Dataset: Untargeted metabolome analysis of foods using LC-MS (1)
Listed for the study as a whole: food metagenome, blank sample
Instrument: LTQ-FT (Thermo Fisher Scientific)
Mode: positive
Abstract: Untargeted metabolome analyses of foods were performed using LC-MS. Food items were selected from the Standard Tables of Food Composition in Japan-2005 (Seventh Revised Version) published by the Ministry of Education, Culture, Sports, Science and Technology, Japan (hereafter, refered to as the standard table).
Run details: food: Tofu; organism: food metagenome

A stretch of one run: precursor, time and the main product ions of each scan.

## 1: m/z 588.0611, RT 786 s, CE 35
strong (>30%): 544.1292
medium (5-30%): 382.1206 408.1504 425.2097 426.0137
weak (<5%): 364.0099 407.3147

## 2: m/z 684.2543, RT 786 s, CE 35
strong (>30%): 486.6536 647.8614
medium (5-30%): 324.8649 342.3069 412.0094 445.4807 476.2698 484.0004 487.3322 491.9506 493.4000 505.9343 537.7193 540.7787 555.2972 584.1806 584.7986 587.2299 593.9174 617.8923 639.8306
weak (<5%): 270.8680 296.7503 343.0092 378.1237 421.7754 428.9928 460.3244 474.0323 494.1675 505.3182 513.5962 577.9157 665.9765

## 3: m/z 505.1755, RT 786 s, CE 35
strong (>30%): 321.9048 325.3782 394.4170 486.4610 487.1436
medium (5-30%): 270.9256 287.0405 324.1909 342.2824 343.1396 345.3421 408.4393 476.0524

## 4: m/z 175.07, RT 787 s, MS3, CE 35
strong (>30%): 116.0234 130.0721 157.0711 158.0637
medium (5-30%): 59.8125 111.8320
weak (<5%): 115.1503

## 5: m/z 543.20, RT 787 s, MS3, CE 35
strong (>30%): 432.1111 446.9809

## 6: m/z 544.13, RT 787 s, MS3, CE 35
strong (>30%): 382.0012
medium (5-30%): 215.7920 363.9946
weak (<5%): 229.9438 241.8517 254.0103 276.0320 335.7346 395.9908 397.9296 526.0699

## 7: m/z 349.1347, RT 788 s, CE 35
strong (>30%): 175.0756
weak (<5%): 158.0789

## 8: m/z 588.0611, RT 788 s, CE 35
strong (>30%): 544.1115
medium (5-30%): 382.0959 408.0605 425.2163 426.0269
weak (<5%): 364.0826 394.8685 407.1691

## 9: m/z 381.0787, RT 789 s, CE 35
strong (>30%): 200.8750 219.1365 264.0183 320.9581
medium (5-30%): 228.1435 230.7528 246.1011 274.9922 306.7302 319.1920 337.4183 345.2004 363.1726 364.3496
weak (<5%): 196.8169 241.0838 265.7868 286.0883 344.2288 358.9438

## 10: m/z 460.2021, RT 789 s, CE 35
strong (>30%): 280.0805 298.0133 324.7439 359.1737 442.1820
medium (5-30%): 145.0178 258.7683 286.1911 288.8015 306.8991 354.1009 364.4378 414.2078 415.7041 419.2044 424.1462 438.7185 443.2201 451.2934
weak (<5%): 247.0181 266.0569 271.0962 273.3202 325.8113 328.2632 329.0797 341.3216 346.1135 349.7232 356.6834 362.0410 388.2803 398.3041 416.3190 424.9730 448.6613

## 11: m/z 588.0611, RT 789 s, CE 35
strong (>30%): 367.0424 409.1149 427.0054 544.0281
medium (5-30%): 277.0006 306.8679 337.0157 382.0988 390.9833 396.4238 397.1118 408.1442 425.9459 545.0688 571.0502
weak (<5%): 303.1148 318.9786 372.9966 383.0560 468.9370

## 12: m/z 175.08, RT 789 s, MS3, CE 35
strong (>30%): 116.0039 156.9935 158.0923
medium (5-30%): 59.8537 112.0551 129.9456
weak (<5%): 69.9712 113.9301 139.8615

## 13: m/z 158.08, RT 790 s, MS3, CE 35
strong (>30%): 112.0595 116.0346

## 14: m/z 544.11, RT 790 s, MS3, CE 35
strong (>30%): 382.0194
medium (5-30%): 363.9448
weak (<5%): 215.9839 229.8203 276.0669 291.7680 397.9656

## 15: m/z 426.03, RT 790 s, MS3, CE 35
strong (>30%): 382.0656
medium (5-30%): 306.1630 335.3189 365.7628

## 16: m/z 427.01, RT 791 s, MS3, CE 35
strong (>30%): 306.9830 337.0753 367.0288 409.1772
medium (5-30%): 318.9881 336.4742
weak (<5%): 391.1495

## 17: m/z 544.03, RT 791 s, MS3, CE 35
strong (>30%): 177.0323 382.1019
medium (5-30%): 171.9218 215.8754 308.2772 342.7913 364.0677

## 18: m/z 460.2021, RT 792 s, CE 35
strong (>30%): 279.9955 297.8369 324.9308
medium (5-30%): 162.8877 258.7880 286.1501 288.2690 288.9311 342.7005 355.2736 359.1847 442.4246
weak (<5%): 144.9393 238.2271 276.7233 279.1820 307.0382 341.2213 370.1854 402.0687 405.8214 408.9178 424.3690 438.6612 441.0995 441.7677 451.0898

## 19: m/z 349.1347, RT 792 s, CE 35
strong (>30%): 175.0978

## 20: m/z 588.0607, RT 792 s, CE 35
strong (>30%): 544.0557
medium (5-30%): 382.0860 395.1077 408.0380 425.1727 425.9085
weak (<5%): 396.0980

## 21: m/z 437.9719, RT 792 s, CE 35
strong (>30%): 394.0039

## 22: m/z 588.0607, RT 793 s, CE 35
strong (>30%): 409.0377 427.0052
medium (5-30%): 277.0314 306.9662 336.8757 367.0527 391.0327 396.8676 426.0042 543.9924 545.0137 571.1118
weak (<5%): 288.9525 305.8679 319.0732 364.8506 373.0151 382.0643 407.9922

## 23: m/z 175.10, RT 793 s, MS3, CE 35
strong (>30%): 115.9442 157.0136 157.9683
medium (5-30%): 59.9855 111.9131 130.0750
weak (<5%): 97.9760 114.0661 114.8631

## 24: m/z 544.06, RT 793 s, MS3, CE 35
strong (>30%): 381.9950
medium (5-30%): 215.7944 363.9693
weak (<5%): 234.1042 275.9676 361.9362 526.0003

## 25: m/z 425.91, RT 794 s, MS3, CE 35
strong (>30%): 382.1783
medium (5-30%): 306.3751 335.2349 364.9999 366.0467
weak (<5%): 274.1779

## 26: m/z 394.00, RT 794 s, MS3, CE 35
strong (>30%): 201.9429 303.9845 329.9861 347.9373
medium (5-30%): 219.8115 259.8540 285.7868 332.1061 375.9004
weak (<5%): 213.7931 231.8188 241.5335 243.9805 257.8495 270.1459 313.8640

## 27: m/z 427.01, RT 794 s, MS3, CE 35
strong (>30%): 306.9666 367.0386 409.1054
medium (5-30%): 319.0406 336.9572
weak (<5%): 365.4024 391.1771

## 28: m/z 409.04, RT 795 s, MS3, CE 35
strong (>30%): 391.0855
medium (5-30%): 303.1288 305.1102 331.3257 347.0713 349.1849 373.1346
weak (<5%): 216.9691 234.8940 320.9526 329.0873 337.0717 360.9300 364.9598

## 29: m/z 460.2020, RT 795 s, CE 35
strong (>30%): 280.0133 298.0725 324.9194 438.5291 442.1039
medium (5-30%): 163.2095 194.8981 270.0496 271.0750 288.9062 297.3104 314.0705 342.8305 364.7358 416.0292
weak (<5%): 144.9521 181.1966 247.0732 254.2006 258.9511 325.9852 451.8310

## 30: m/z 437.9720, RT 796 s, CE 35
strong (>30%): 394.0307
